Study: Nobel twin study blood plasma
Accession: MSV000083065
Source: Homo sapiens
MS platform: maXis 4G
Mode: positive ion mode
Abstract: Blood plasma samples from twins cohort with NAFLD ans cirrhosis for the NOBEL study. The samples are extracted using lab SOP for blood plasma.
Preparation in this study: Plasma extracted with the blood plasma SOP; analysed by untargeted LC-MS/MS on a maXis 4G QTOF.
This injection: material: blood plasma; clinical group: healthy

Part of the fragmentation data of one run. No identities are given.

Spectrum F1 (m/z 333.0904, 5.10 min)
261.031 100.0
333.090 49.1
217.042 17.4
262.037 13.3
263.030 5.5
293.187 3.4
149.097 2.5
218.046 2.4
287.130 2.2
215.027 1.9
243.023 1.9
265.164 1.9
93.069 1.9
186.968 1.8
115.073 1.7
169.099 1.7
206.102 1.7
299.228 1.7
162.038 1.7
175.090 1.7
221.160 1.7
311.193 1.7
76.039 1.6
159.128 1.6
163.145 1.6
191.069 1.6
261.078 1.6
81.071 1.5

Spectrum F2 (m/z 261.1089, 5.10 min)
159.969 100.0
165.003 80.0
192.072 64.0
147.061 62.0
145.102 58.0
185.192 58.0
215.086 56.0
259.191 50.0
171.080 48.0
173.010 42.0
185.058 38.0
217.020 30.0
161.020 22.0

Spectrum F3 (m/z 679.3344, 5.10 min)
192.100 100.0
301.153 66.7
193.105 44.4
220.097 38.6
291.172 38.6
389.174 38.3
343.164 37.6
430.176 23.4
204.102 18.3
315.135 18.0
493.585 17.8
411.155 17.3
178.090 17.0
355.164 16.5
429.164 16.5
647.228 16.5
273.160 16.2
390.174 15.7
218.078 15.5
303.168 15.0
367.159 15.0
385.181 15.0
271.200 14.7
370.169 14.7
391.183 14.7
258.885 14.5
522.312 14.2
166.085 13.7

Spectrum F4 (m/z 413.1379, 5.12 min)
142.939 100.0
352.155 21.9
88.082 18.2
213.154 18.2
227.177 17.8
271.200 17.8
81.068 16.4
86.098 16.0
209.076 16.0
393.211 16.0
282.080 15.6
296.116 15.6
413.139 15.6
83.085 15.2
133.102 14.9
144.093 14.9
219.958 14.5
129.067 13.8
143.942 13.8
149.132 13.0
333.063 12.6
141.089 12.3
255.129 12.3
365.129 12.3
150.134 11.9
319.241 11.9
147.123 11.5
189.006 11.5

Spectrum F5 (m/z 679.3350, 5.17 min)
389.168 100.0
343.163 59.1
266.104 56.4
192.103 55.7
303.173 49.0
390.172 44.0
317.188 42.3
166.088 35.9
391.196 33.5
264.083 33.2
679.339 30.9
204.101 30.5
554.241 29.9
267.106 29.5
464.278 29.5
301.150 29.2
344.163 29.2
555.264 26.5
220.096 25.8
327.165 25.8
328.182 24.2
291.172 22.1
355.158 21.5
482.287 20.8
236.088 19.5
325.158 19.5
529.221 19.5
362.105 19.1

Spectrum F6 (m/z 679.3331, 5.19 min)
192.101 100.0
389.173 61.0
391.184 34.4
301.155 25.9
303.170 24.6
194.118 20.5
264.088 18.5
220.101 18.3
317.184 18.2
327.171 16.5
483.292 15.7
357.190 13.4
291.177 13.3
266.100 12.4
367.165 12.2
343.162 11.6
304.172 11.1
292.169 10.8
679.331 9.5
149.129 9.2
441.265 9.0
302.166 8.8
188.070 8.7
318.190 8.3
500.305 8.2
349.153 8.1
430.164 8.1
339.271 7.8

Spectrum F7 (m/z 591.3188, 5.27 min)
589.305 100.0
184.074 38.5
104.110 28.6
467.235 27.6
124.998 20.4
211.146 20.1
211.123 19.4
376.219 17.1
178.092 16.1
213.078 14.8
537.225 14.8
303.171 14.5
161.040 14.1
166.061 14.1
472.373 13.8
567.305 13.8
401.207 13.5
212.129 13.2
227.154 13.2
262.158 13.2
466.266 13.2
159.113 12.5
86.094 11.8
261.139 11.8
279.008 11.8
294.108 11.8
417.335 11.8
438.922 11.8

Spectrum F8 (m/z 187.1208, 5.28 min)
187.123 100.0
84.960 19.2
163.114 17.2
125.987 12.5
183.024 12.5
116.953 11.7
127.096 10.6
97.993 8.9
88.049 8.7
145.103 8.5
147.077 8.5
75.024 8.3
184.125 8.3
158.029 8.1
169.120 7.9
128.949 7.7
153.088 7.4
176.015 6.8
181.126 6.4
157.016 6.2
138.020 6.0
161.983 6.0
145.011 5.5
152.078 5.5
159.001 5.3
119.958 5.1
143.997 5.1
145.933 4.9

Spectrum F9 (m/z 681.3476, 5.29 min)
192.103 100.0
389.170 88.4
266.100 81.7
391.186 68.3
291.169 61.2
264.088 52.7
343.159 48.2
319.200 40.6
204.104 40.2
303.166 36.2
429.168 35.7
271.141 34.4
220.099 32.2
678.341 32.2
126.089 30.3
367.168 29.9
357.181 29.5
651.036 27.7
168.099 26.3
554.256 26.3
180.106 25.4
301.163 25.4
199.152 24.5
390.167 23.7
494.271 23.7
295.092 23.2
358.180 22.8
111.075 22.3

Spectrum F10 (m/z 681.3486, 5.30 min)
266.105 100.0
192.101 85.1
391.185 76.4
319.203 39.7
194.117 37.0
389.175 34.7
303.164 32.0
204.102 22.6
681.350 22.3
343.165 21.8
166.087 21.3
327.160 19.6
390.179 19.6
293.187 19.4
150.092 18.1
429.160 17.4
329.177 16.9
206.115 16.4
273.159 14.6
386.172 14.1
176.106 13.6
347.189 13.6
153.063 13.1
178.083 13.1
247.085 12.9
392.193 12.7
310.178 12.4
371.180 12.4

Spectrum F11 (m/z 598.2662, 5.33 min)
598.267 100.0
287.140 56.5
184.071 40.3
299.130 22.7
227.115 20.8
582.330 15.8
211.090 14.8
427.915 13.0
212.130 12.6
313.140 12.6
142.937 12.4
288.142 12.4
345.181 12.4
269.127 11.8
550.638 11.4
398.053 9.6
182.059 9.2
184.109 9.0
211.120 9.0
288.112 9.0
559.337 9.0
159.124 8.8
182.100 8.8
104.105 8.6
582.230 8.6
158.082 8.4
165.074 8.4
126.091 8.3

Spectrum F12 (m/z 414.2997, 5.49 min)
414.303 100.0
85.068 18.6
339.270 18.3
219.040 17.0
300.000 16.7
346.136 15.5
243.217 12.9
332.225 12.9
81.070 12.6
284.098 12.6
76.037 12.3
135.118 12.3
335.119 12.3
117.070 12.0
138.091 12.0
145.098 12.0
173.133 12.0
220.012 11.7
297.260 11.7
215.182 11.4
254.136 11.4
266.190 11.4
174.142 10.7
209.135 10.4
285.112 10.4
148.122 10.1
161.129 10.1
229.126 10.1

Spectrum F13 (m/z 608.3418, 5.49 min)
301.154 100.0
302.162 19.1
414.300 15.8
273.154 11.4
299.083 8.4
470.256 7.7
303.162 7.6
605.320 7.4
303.093 7.0
432.318 7.0
321.255 6.9
123.080 6.5
185.110 6.5
242.139 6.5
158.101 6.2
206.855 6.2
574.570 6.2
306.151 6.0
287.133 5.6
292.173 5.6
389.217 5.6
191.146 5.5
245.136 5.5
257.171 5.5
259.144 5.5
290.259 5.5
429.194 5.5
202.120 5.4

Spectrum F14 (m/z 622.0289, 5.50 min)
622.029 100.0
414.299 21.6
540.007 16.2
432.307 10.9
339.264 8.9
475.990 5.7
371.203 5.0
309.945 4.8
415.293 4.8
450.313 4.6
428.310 4.3
274.931 4.2
321.267 4.2
558.017 4.0
246.918 3.5
207.008 3.4
245.944 3.1
232.924 3.0
413.977 3.0
254.929 2.9
296.942 2.9
351.965 2.9
175.115 2.9
289.940 2.8
167.941 2.7
173.131 2.7
288.929 2.7
244.932 2.7

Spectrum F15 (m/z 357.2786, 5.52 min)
341.247 100.0
342.255 80.7
95.086 64.8
157.101 62.5
167.109 50.0
230.198 50.0
140.019 48.9
147.115 48.9
305.140 46.6
145.026 45.5
181.134 45.5
246.015 45.5
338.231 44.3
98.977 43.2
139.116 43.2
209.033 43.2
236.167 43.2
131.081 42.0
161.133 42.0
221.158 42.0
149.935 40.9
229.199 40.9
340.125 40.9
213.164 39.8
253.151 39.8
306.225 39.8
206.054 38.6
131.000 37.5

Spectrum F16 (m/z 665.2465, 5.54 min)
529.210 100.0
315.134 90.8
511.196 55.8
506.283 54.1
488.269 46.6
443.140 43.7
530.214 42.3
315.093 36.5
188.074 36.2
489.270 36.0
333.108 30.4
444.286 25.1
470.263 21.7
494.296 21.7
227.118 20.8
370.186 19.8
269.095 19.6
507.277 19.1
630.675 18.1
647.251 18.1
299.099 17.4
400.142 15.2
462.154 15.0
617.510 14.7
663.651 14.5
129.100 14.2
461.142 14.2
322.117 14.0

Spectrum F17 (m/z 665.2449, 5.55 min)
529.208 100.0
333.111 99.0
315.135 92.5
443.146 81.9
334.114 63.3
461.153 60.3
488.287 59.8
129.101 57.3
547.211 47.7
530.217 45.2
188.076 43.7
315.094 41.7
506.260 40.2
232.087 39.2
229.095 33.7
654.164 33.2
187.087 32.2
241.100 31.7
233.092 31.2
528.203 31.2
494.278 30.7
629.256 30.7
405.357 30.2
665.240 29.6
142.941 28.6
588.236 27.6
229.146 27.1
316.131 27.1

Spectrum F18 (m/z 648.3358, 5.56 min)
472.308 100.0
648.339 58.9
299.140 53.2
102.074 17.5
270.145 17.5
584.041 17.5
190.088 17.1
473.307 17.1
489.049 16.4
210.119 16.1
229.201 16.1
293.001 15.4
331.163 15.0
415.301 15.0
135.104 14.6
614.148 14.6
110.107 14.3
475.342 14.3
513.953 14.3
222.099 13.9
214.104 13.6
318.128 13.6
523.233 13.6
590.219 13.2
426.259 12.9
213.101 12.5
616.310 12.5
267.113 12.1

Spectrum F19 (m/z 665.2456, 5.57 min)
315.094 100.0
333.108 88.9
315.135 56.8
188.071 46.7
316.136 25.7
187.108 25.1
233.084 23.8
415.326 21.9
213.105 21.3
214.089 20.9
185.071 20.3
86.097 20.0
187.086 20.0
331.130 17.5
111.047 15.9
468.208 15.9
245.069 15.6
201.103 14.9
255.123 14.6
512.073 14.6
636.689 14.6
651.340 14.6
529.199 14.3
215.087 14.0
429.164 14.0
663.383 13.6
585.353 13.3
477.010 13.0

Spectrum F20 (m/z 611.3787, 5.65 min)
381.317 100.0
399.325 46.5
557.339 42.8
180.098 32.5
575.359 27.1
382.312 26.3
127.117 24.7
558.353 23.9
129.101 23.5
171.938 22.6
363.319 22.6
539.339 22.2
582.233 21.8
400.326 21.4
303.157 20.6
515.246 20.6
576.365 20.6
239.098 19.8
213.118 19.3
575.264 18.9
196.950 18.5
334.944 18.5
96.045 18.1
301.176 18.1
128.076 17.3
257.132 17.3
481.362 17.3
543.064 17.3

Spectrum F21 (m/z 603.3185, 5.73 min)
603.318 100.0
478.241 46.3
480.254 37.5
299.138 32.5
479.239 26.8
346.188 20.6
297.122 18.8
481.255 14.6
184.070 12.6
86.097 12.2
347.197 10.7
420.227 9.7
319.168 9.0
447.215 8.9
333.177 8.8
120.079 7.9
345.148 7.9
406.209 7.7
584.340 7.6
318.159 7.4
405.205 7.1
594.472 6.9
601.293 6.9
601.739 6.7
434.232 6.6
594.781 6.4
482.184 5.9
418.209 5.8

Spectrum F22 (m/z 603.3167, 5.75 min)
478.229 100.0
299.140 78.4
603.317 76.3
480.254 72.1
479.236 65.3
86.097 62.6
300.142 54.7
420.216 44.2
447.218 41.6
257.120 35.8
346.188 32.6
317.153 32.1
271.136 31.1
390.184 30.0
481.254 29.5
315.149 29.0
601.290 29.0
600.259 27.4
451.214 26.3
226.118 25.3
333.186 24.7
478.273 24.7
508.184 24.2
587.329 23.7
87.100 23.2
322.078 23.2
134.091 22.6
212.136 22.6

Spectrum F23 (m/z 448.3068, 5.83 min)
448.313 100.0
355.261 33.3
145.097 29.8
309.263 27.4
231.176 23.0
351.881 23.0
373.274 22.6
148.124 21.0
337.240 19.8
149.136 18.7
271.202 18.7
327.153 17.9
170.999 17.5
179.118 17.5
379.739 16.7
384.067 16.7
217.183 15.9
292.942 15.9
225.892 15.5
228.147 15.5
319.234 15.5
200.038 15.1
242.202 15.1
430.290 15.1
213.163 14.7
241.079 14.7
310.262 14.7
329.064 14.7

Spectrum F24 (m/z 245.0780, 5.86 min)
245.076 100.0
84.962 15.0
167.012 15.0
206.928 14.1
163.997 13.4
198.090 13.1
215.118 12.1
137.133 11.1
160.044 11.1
138.134 9.1
181.009 9.1
163.004 8.8
184.991 6.9
213.956 6.9
237.097 6.2
203.046 3.6

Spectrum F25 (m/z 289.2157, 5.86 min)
109.063 100.0
97.063 82.9
81.076 44.1
149.137 43.2
252.197 37.8
123.045 35.1
287.152 31.5
175.146 30.6
245.127 29.7
141.073 28.8
227.177 28.8
111.080 27.9
187.070 27.9
169.088 27.0
122.060 26.1
151.105 26.1
112.850 24.3
194.980 23.4
210.957 23.4
192.066 22.5
231.154 22.5
212.925 21.6
240.008 21.6
213.161 18.9
158.077 13.5

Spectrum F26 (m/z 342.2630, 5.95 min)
342.266 100.0
85.028 68.4
240.233 18.3
283.187 9.1
144.103 7.1
181.155 5.7
163.152 4.6
299.137 3.8
145.106 3.4
123.041 3.2
119.081 3.1
223.176 3.1
261.148 2.9
272.895 2.9
157.101 2.9
285.093 2.7
123.079 2.7
214.959 2.7
83.083 2.6
141.074 2.6
164.149 2.5
227.138 2.4
285.053 2.4
161.058 2.3
182.162 2.3
218.928 2.3
127.072 2.2
128.068 2.2

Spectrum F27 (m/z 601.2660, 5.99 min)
601.265 100.0
297.125 36.6
599.249 35.8
313.118 19.8
583.248 19.3
184.074 17.4
464.181 16.0
226.108 14.7
567.225 13.1
211.088 11.8
269.124 11.8
488.196 11.8
335.135 10.7
493.196 10.5
274.277 10.4
268.117 10.2
223.113 10.1
303.145 10.1
451.209 10.1
581.239 10.1
209.138 9.6
298.128 9.3
262.013 9.1
285.127 8.8
432.167 8.8
253.139 8.6
566.233 8.6
382.690 8.5

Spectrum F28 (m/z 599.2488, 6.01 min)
299.143 100.0
464.178 97.6
297.121 83.2
269.129 80.8
581.246 76.0
465.183 68.0
213.095 56.0
582.247 56.0
300.147 49.6
568.235 48.8
253.130 48.0
149.078 46.4
590.332 44.8
485.120 43.2
583.253 41.6
301.151 40.8
303.131 39.2
498.570 38.4
388.337 36.8
405.190 36.8
572.253 35.2
376.171 34.4
528.244 34.4
216.101 33.6
447.187 33.6
514.189 33.6
527.329 33.6
301.125 32.8

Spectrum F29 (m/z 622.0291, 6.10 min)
622.030 100.0
540.012 18.9
287.946 10.3
245.934 8.5
270.919 8.5
289.946 7.7
393.970 6.6
227.116 6.4
125.993 6.0
317.186 6.0
477.987 5.5
229.923 5.2
254.929 5.1
313.099 4.9
290.007 4.5
453.168 4.3
479.958 4.3
146.970 4.1
227.929 4.1
274.930 4.1
182.970 4.0
212.916 3.9
415.966 3.8
472.948 3.8
620.282 3.8
206.974 3.6
224.765 3.6
246.970 3.6

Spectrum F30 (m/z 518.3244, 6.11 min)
518.327 100.0
184.073 76.5
104.105 18.2
204.953 8.8
121.105 8.2
229.821 8.2
86.095 7.7
158.105 7.2
83.086 6.8
87.102 6.8
515.816 6.5
360.446 6.3
149.137 6.2
381.254 6.2
448.138 6.2
143.013 6.0
249.132 6.0
503.114 6.0
237.048 5.8
467.258 5.8
243.136 5.7
495.276 5.7
98.982 5.5
185.072 5.5
431.248 5.5
257.095 5.3
272.999 5.2
146.983 5.0
